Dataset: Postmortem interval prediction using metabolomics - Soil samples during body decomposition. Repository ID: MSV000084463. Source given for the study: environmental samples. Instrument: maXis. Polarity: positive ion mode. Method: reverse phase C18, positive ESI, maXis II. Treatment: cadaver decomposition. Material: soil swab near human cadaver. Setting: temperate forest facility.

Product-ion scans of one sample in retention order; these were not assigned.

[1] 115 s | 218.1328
mass_to_charge=105.0283 rel=9.1; mass_to_charge=109.0783 rel=8.8; mass_to_charge=112.0507 rel=10.7; mass_to_charge=141.0915 rel=11.0; mass_to_charge=144.0850 rel=22.6
mass_to_charge=159.0615 rel=14.2; mass_to_charge=159.0877 rel=10.2; mass_to_charge=160.9720 rel=7.4; mass_to_charge=165.0929 rel=15.4; mass_to_charge=167.0712 rel=10.0
mass_to_charge=167.1113 rel=8.9; mass_to_charge=183.1013 rel=100.0; mass_to_charge=184.0905 rel=7.9; mass_to_charge=196.9001 rel=8.6; mass_to_charge=199.1357 rel=8.1
mass_to_charge=201.1011 rel=13.1; mass_to_charge=215.0246 rel=8.4; mass_to_charge=218.1328 rel=11.4

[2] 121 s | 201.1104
mass_to_charge=95.0767 rel=33.2; mass_to_charge=112.0756 rel=25.1; mass_to_charge=127.0815 rel=5.5; mass_to_charge=164.9972 rel=26.1; mass_to_charge=169.0123 rel=22.1
mass_to_charge=169.0502 rel=42.2; mass_to_charge=183.1028 rel=77.9; mass_to_charge=201.1081 rel=100.0

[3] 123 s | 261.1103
mass_to_charge=83.0793 rel=54.1; mass_to_charge=97.0578 rel=65.3; mass_to_charge=135.0689 rel=70.4; mass_to_charge=169.0400 rel=40.8; mass_to_charge=170.0492 rel=50.0
mass_to_charge=197.1410 rel=38.8; mass_to_charge=199.1045 rel=64.3; mass_to_charge=221.0527 rel=40.8; mass_to_charge=226.1520 rel=47.0; mass_to_charge=233.0099 rel=66.4
mass_to_charge=234.0809 rel=37.8; mass_to_charge=243.1562 rel=42.9; mass_to_charge=246.0663 rel=100.0; mass_to_charge=247.2530 rel=62.3

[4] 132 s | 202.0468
mass_to_charge=95.0784 rel=100.0; mass_to_charge=141.0859 rel=76.1; mass_to_charge=149.0120 rel=52.2; mass_to_charge=149.0588 rel=82.1; mass_to_charge=166.0599 rel=100.0
mass_to_charge=171.1022 rel=49.2; mass_to_charge=183.0367 rel=74.6; mass_to_charge=187.0876 rel=67.2; mass_to_charge=195.1222 rel=64.2

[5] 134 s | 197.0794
mass_to_charge=117.0762 rel=12.1; mass_to_charge=125.0566 rel=24.4; mass_to_charge=135.1150 rel=7.1; mass_to_charge=137.0529 rel=10.3; mass_to_charge=138.0903 rel=8.5
mass_to_charge=143.0665 rel=14.5; mass_to_charge=151.0032 rel=18.1; mass_to_charge=151.0370 rel=20.4; mass_to_charge=151.1159 rel=11.9; mass_to_charge=161.0921 rel=9.9
mass_to_charge=165.0387 rel=8.9; mass_to_charge=179.0637 rel=13.7; mass_to_charge=181.0882 rel=33.9; mass_to_charge=181.1231 rel=20.0; mass_to_charge=181.9995 rel=7.7
mass_to_charge=182.0436 rel=14.1; mass_to_charge=183.0511 rel=12.9; mass_to_charge=197.0834 rel=100.0

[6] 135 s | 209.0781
mass_to_charge=121.0829 rel=2.3; mass_to_charge=140.1064 rel=3.9; mass_to_charge=146.0697 rel=7.8; mass_to_charge=149.0608 rel=22.5; mass_to_charge=153.0954 rel=9.9
mass_to_charge=163.1145 rel=4.4; mass_to_charge=166.0680 rel=5.1; mass_to_charge=177.0166 rel=4.8; mass_to_charge=178.0585 rel=13.9; mass_to_charge=194.0609 rel=8.6
mass_to_charge=209.0761 rel=100.0

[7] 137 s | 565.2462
mass_to_charge=141.0576 rel=3.0; mass_to_charge=251.1256 rel=100.0; mass_to_charge=252.1246 rel=15.5; mass_to_charge=303.0930 rel=3.8; mass_to_charge=337.1011 rel=18.2
mass_to_charge=365.1402 rel=7.3; mass_to_charge=366.1274 rel=3.2; mass_to_charge=383.1383 rel=3.5; mass_to_charge=385.1797 rel=3.2

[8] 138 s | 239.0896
mass_to_charge=85.0657 rel=10.1; mass_to_charge=89.0570 rel=9.6; mass_to_charge=91.0593 rel=8.6; mass_to_charge=126.0679 rel=7.9; mass_to_charge=155.1197 rel=12.4
mass_to_charge=163.0314 rel=11.7; mass_to_charge=163.0508 rel=10.3; mass_to_charge=163.0762 rel=34.8; mass_to_charge=175.0783 rel=8.7; mass_to_charge=180.0667 rel=7.7
mass_to_charge=186.0273 rel=9.3; mass_to_charge=191.1475 rel=8.7; mass_to_charge=195.0889 rel=8.4; mass_to_charge=219.0264 rel=8.7; mass_to_charge=220.0975 rel=8.9
mass_to_charge=221.0674 rel=8.0; mass_to_charge=224.0299 rel=9.4; mass_to_charge=239.0899 rel=100.0

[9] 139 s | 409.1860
mass_to_charge=105.0744 rel=86.1; mass_to_charge=135.0864 rel=60.8; mass_to_charge=155.0901 rel=64.6; mass_to_charge=186.0691 rel=100.0; mass_to_charge=213.0724 rel=62.1
mass_to_charge=231.0615 rel=65.9; mass_to_charge=234.0665 rel=58.3; mass_to_charge=235.0844 rel=77.2; mass_to_charge=247.1140 rel=77.2; mass_to_charge=249.1143 rel=60.8
mass_to_charge=272.2579 rel=60.8; mass_to_charge=275.1011 rel=76.0; mass_to_charge=299.1568 rel=54.4; mass_to_charge=315.1414 rel=76.0; mass_to_charge=340.1237 rel=55.7
mass_to_charge=390.0716 rel=53.2; mass_to_charge=391.1291 rel=55.7; mass_to_charge=391.1666 rel=54.4

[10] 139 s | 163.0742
mass_to_charge=105.0300 rel=10.3; mass_to_charge=131.0525 rel=12.8; mass_to_charge=163.0777 rel=100.0

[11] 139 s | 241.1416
mass_to_charge=111.0819 rel=6.7; mass_to_charge=113.0458 rel=7.3; mass_to_charge=115.0587 rel=4.7; mass_to_charge=121.0235 rel=5.1; mass_to_charge=125.0980 rel=5.1
mass_to_charge=131.9689 rel=6.2; mass_to_charge=153.0877 rel=5.6; mass_to_charge=165.0920 rel=6.8; mass_to_charge=167.1082 rel=7.8; mass_to_charge=181.0838 rel=12.3
mass_to_charge=183.1011 rel=4.2; mass_to_charge=205.0833 rel=7.9; mass_to_charge=213.0299 rel=5.1; mass_to_charge=219.0229 rel=5.0; mass_to_charge=223.1404 rel=6.0
mass_to_charge=225.1552 rel=11.2; mass_to_charge=237.0077 rel=6.5; mass_to_charge=241.1412 rel=100.0

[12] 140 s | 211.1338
mass_to_charge=95.0475 rel=15.0; mass_to_charge=97.0677 rel=11.6; mass_to_charge=99.0455 rel=13.2; mass_to_charge=100.0431 rel=12.8; mass_to_charge=105.0281 rel=44.9
mass_to_charge=111.0564 rel=17.5; mass_to_charge=123.0408 rel=13.2; mass_to_charge=126.0585 rel=15.3; mass_to_charge=129.0768 rel=12.1; mass_to_charge=149.0578 rel=100.0
mass_to_charge=150.0610 rel=18.9; mass_to_charge=153.0881 rel=44.7; mass_to_charge=165.0786 rel=13.9; mass_to_charge=169.0667 rel=15.9; mass_to_charge=177.1036 rel=13.2
mass_to_charge=195.0978 rel=12.1; mass_to_charge=205.9759 rel=11.4; mass_to_charge=211.1313 rel=82.7

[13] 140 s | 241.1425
mass_to_charge=123.0804 rel=11.9; mass_to_charge=147.0776 rel=15.6; mass_to_charge=150.0919 rel=12.1; mass_to_charge=158.9794 rel=10.4; mass_to_charge=164.0845 rel=41.8
mass_to_charge=165.0844 rel=16.1; mass_to_charge=177.0916 rel=12.1; mass_to_charge=179.0946 rel=18.8; mass_to_charge=181.0425 rel=15.1; mass_to_charge=183.0977 rel=10.4
mass_to_charge=201.0320 rel=11.4; mass_to_charge=201.2129 rel=12.4; mass_to_charge=205.0478 rel=9.2; mass_to_charge=205.1194 rel=24.3; mass_to_charge=222.1237 rel=11.4
mass_to_charge=224.1347 rel=9.2; mass_to_charge=225.1545 rel=13.1; mass_to_charge=241.1392 rel=100.0

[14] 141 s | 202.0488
mass_to_charge=79.0522 rel=16.8; mass_to_charge=97.0554 rel=12.4; mass_to_charge=107.0594 rel=9.2; mass_to_charge=123.0901 rel=14.5; mass_to_charge=139.0961 rel=4.7
mass_to_charge=165.0865 rel=15.0; mass_to_charge=181.0521 rel=16.3; mass_to_charge=182.0473 rel=15.3; mass_to_charge=183.1331 rel=27.6; mass_to_charge=185.1067 rel=17.4
mass_to_charge=202.0509 rel=100.0

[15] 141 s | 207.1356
mass_to_charge=105.0348 rel=32.3; mass_to_charge=125.0663 rel=37.2; mass_to_charge=159.0770 rel=33.5; mass_to_charge=161.1297 rel=23.8; mass_to_charge=171.0881 rel=25.6
mass_to_charge=174.0624 rel=28.7; mass_to_charge=177.0277 rel=29.3; mass_to_charge=178.9931 rel=32.9; mass_to_charge=183.0653 rel=32.9; mass_to_charge=189.1304 rel=57.9
mass_to_charge=191.0575 rel=28.1; mass_to_charge=207.1376 rel=100.0

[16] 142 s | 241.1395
mass_to_charge=99.0465 rel=10.9; mass_to_charge=105.0696 rel=9.2; mass_to_charge=119.0749 rel=9.3; mass_to_charge=129.0579 rel=8.7; mass_to_charge=133.0971 rel=9.2
mass_to_charge=153.0229 rel=7.6; mass_to_charge=163.0786 rel=9.8; mass_to_charge=183.1039 rel=8.2; mass_to_charge=197.1219 rel=6.3; mass_to_charge=205.0978 rel=9.3
mass_to_charge=205.1235 rel=9.0; mass_to_charge=207.1176 rel=15.6; mass_to_charge=207.1480 rel=7.2; mass_to_charge=219.0256 rel=7.4; mass_to_charge=225.1038 rel=8.0
mass_to_charge=225.1450 rel=7.7; mass_to_charge=239.0334 rel=8.7; mass_to_charge=241.1419 rel=100.0

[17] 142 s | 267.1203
mass_to_charge=179.0432 rel=10.8; mass_to_charge=185.0637 rel=12.1; mass_to_charge=197.1247 rel=13.5; mass_to_charge=204.0784 rel=12.1; mass_to_charge=206.0825 rel=12.1
mass_to_charge=207.1023 rel=14.8; mass_to_charge=209.0845 rel=10.8; mass_to_charge=209.1205 rel=10.3; mass_to_charge=217.0825 rel=17.0; mass_to_charge=243.0543 rel=11.9
mass_to_charge=245.0579 rel=15.5; mass_to_charge=247.2501 rel=13.9; mass_to_charge=248.1240 rel=12.6; mass_to_charge=249.1433 rel=9.2; mass_to_charge=250.1081 rel=9.6
mass_to_charge=261.0458 rel=9.0; mass_to_charge=265.0912 rel=12.3; mass_to_charge=267.1186 rel=100.0

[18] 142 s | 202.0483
mass_to_charge=96.0921 rel=13.5; mass_to_charge=97.0577 rel=12.7; mass_to_charge=142.1325 rel=2.3; mass_to_charge=149.0584 rel=6.6; mass_to_charge=155.0999 rel=11.7
mass_to_charge=169.0571 rel=8.0; mass_to_charge=169.0789 rel=6.4; mass_to_charge=183.1004 rel=16.8; mass_to_charge=183.1367 rel=15.0; mass_to_charge=185.0744 rel=8.4
mass_to_charge=187.0952 rel=29.7; mass_to_charge=202.0513 rel=100.0

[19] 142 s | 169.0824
mass_to_charge=95.0857 rel=22.8; mass_to_charge=105.0338 rel=6.2; mass_to_charge=105.0734 rel=18.7; mass_to_charge=106.0618 rel=27.0; mass_to_charge=110.0720 rel=27.4
mass_to_charge=123.0436 rel=20.3; mass_to_charge=123.0669 rel=32.8; mass_to_charge=123.0806 rel=44.4; mass_to_charge=125.0604 rel=30.7; mass_to_charge=125.1030 rel=15.8
mass_to_charge=141.0907 rel=41.1; mass_to_charge=149.0992 rel=30.7; mass_to_charge=150.0882 rel=17.8; mass_to_charge=151.0718 rel=23.6; mass_to_charge=152.0614 rel=9.5
mass_to_charge=169.0807 rel=100.0

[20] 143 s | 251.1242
mass_to_charge=81.0202 rel=22.2; mass_to_charge=114.0658 rel=19.7; mass_to_charge=151.0032 rel=12.9; mass_to_charge=151.1477 rel=17.5; mass_to_charge=180.9963 rel=12.6
mass_to_charge=193.0524 rel=18.4; mass_to_charge=209.0815 rel=11.8; mass_to_charge=209.1147 rel=11.5; mass_to_charge=215.1291 rel=16.4; mass_to_charge=222.9826 rel=13.4
mass_to_charge=227.9768 rel=14.0; mass_to_charge=235.1738 rel=13.7; mass_to_charge=251.1211 rel=100.0

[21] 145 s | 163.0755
mass_to_charge=105.0145 rel=8.8; mass_to_charge=105.0389 rel=12.2; mass_to_charge=131.0573 rel=2.4; mass_to_charge=163.0785 rel=100.0

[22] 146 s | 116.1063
mass_to_charge=99.0849 rel=22.1; mass_to_charge=116.1084 rel=100.0

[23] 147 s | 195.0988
mass_to_charge=167.0803 rel=19.0; mass_to_charge=195.0999 rel=100.0

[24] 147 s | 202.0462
mass_to_charge=97.1046 rel=14.5; mass_to_charge=141.0873 rel=18.3; mass_to_charge=169.0548 rel=11.6; mass_to_charge=178.9577 rel=4.9; mass_to_charge=183.1305 rel=21.7
mass_to_charge=185.1104 rel=11.0; mass_to_charge=193.0805 rel=3.8; mass_to_charge=202.0456 rel=100.0

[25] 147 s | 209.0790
mass_to_charge=99.0079 rel=7.3; mass_to_charge=99.0429 rel=16.2; mass_to_charge=123.0778 rel=17.9; mass_to_charge=127.1151 rel=16.2; mass_to_charge=149.0450 rel=24.3
mass_to_charge=149.0813 rel=17.0; mass_to_charge=162.0085 rel=19.6; mass_to_charge=173.0901 rel=10.6; mass_to_charge=180.1047 rel=17.9; mass_to_charge=190.1265 rel=14.0
mass_to_charge=209.0811 rel=100.0

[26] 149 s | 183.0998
mass_to_charge=97.9688 rel=12.4; mass_to_charge=99.0452 rel=17.5; mass_to_charge=125.0574 rel=23.7; mass_to_charge=126.0661 rel=14.7; mass_to_charge=141.0853 rel=13.6
mass_to_charge=150.0566 rel=18.4; mass_to_charge=158.9705 rel=8.8; mass_to_charge=159.8923 rel=15.4; mass_to_charge=159.9705 rel=10.1; mass_to_charge=165.0569 rel=4.4
mass_to_charge=165.0822 rel=20.5; mass_to_charge=167.1133 rel=13.1; mass_to_charge=177.9852 rel=16.1; mass_to_charge=183.0966 rel=100.0

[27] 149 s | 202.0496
mass_to_charge=99.0659 rel=12.1; mass_to_charge=111.0350 rel=2.7; mass_to_charge=125.0969 rel=8.0; mass_to_charge=157.1243 rel=7.7; mass_to_charge=171.0390 rel=10.1
mass_to_charge=183.0836 rel=7.5; mass_to_charge=183.1436 rel=7.8; mass_to_charge=185.1504 rel=7.0; mass_to_charge=186.0941 rel=7.5; mass_to_charge=195.8380 rel=3.5
mass_to_charge=202.0467 rel=100.0

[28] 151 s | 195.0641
mass_to_charge=131.0818 rel=100.0; mass_to_charge=135.0464 rel=71.0; mass_to_charge=139.0802 rel=44.7; mass_to_charge=148.0785 rel=82.9; mass_to_charge=153.0572 rel=15.8
mass_to_charge=177.0554 rel=64.5; mass_to_charge=177.0951 rel=44.7; mass_to_charge=177.1664 rel=60.5

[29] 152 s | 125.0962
mass_to_charge=84.9514 rel=48.8; mass_to_charge=97.0995 rel=30.6; mass_to_charge=107.0790 rel=100.0; mass_to_charge=108.0974 rel=14.1

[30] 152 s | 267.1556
mass_to_charge=93.0586 rel=6.6; mass_to_charge=171.0644 rel=6.4; mass_to_charge=173.0880 rel=6.1; mass_to_charge=177.1306 rel=5.4; mass_to_charge=190.1056 rel=8.0
mass_to_charge=191.1153 rel=7.1; mass_to_charge=209.1074 rel=11.4; mass_to_charge=210.0230 rel=9.4; mass_to_charge=211.0867 rel=7.4; mass_to_charge=232.1411 rel=7.0
mass_to_charge=237.0663 rel=9.1; mass_to_charge=249.0985 rel=6.6; mass_to_charge=249.1288 rel=8.5; mass_to_charge=249.2001 rel=7.6; mass_to_charge=250.1100 rel=6.8
mass_to_charge=250.1313 rel=9.3; mass_to_charge=265.1069 rel=6.6; mass_to_charge=267.1540 rel=100.0
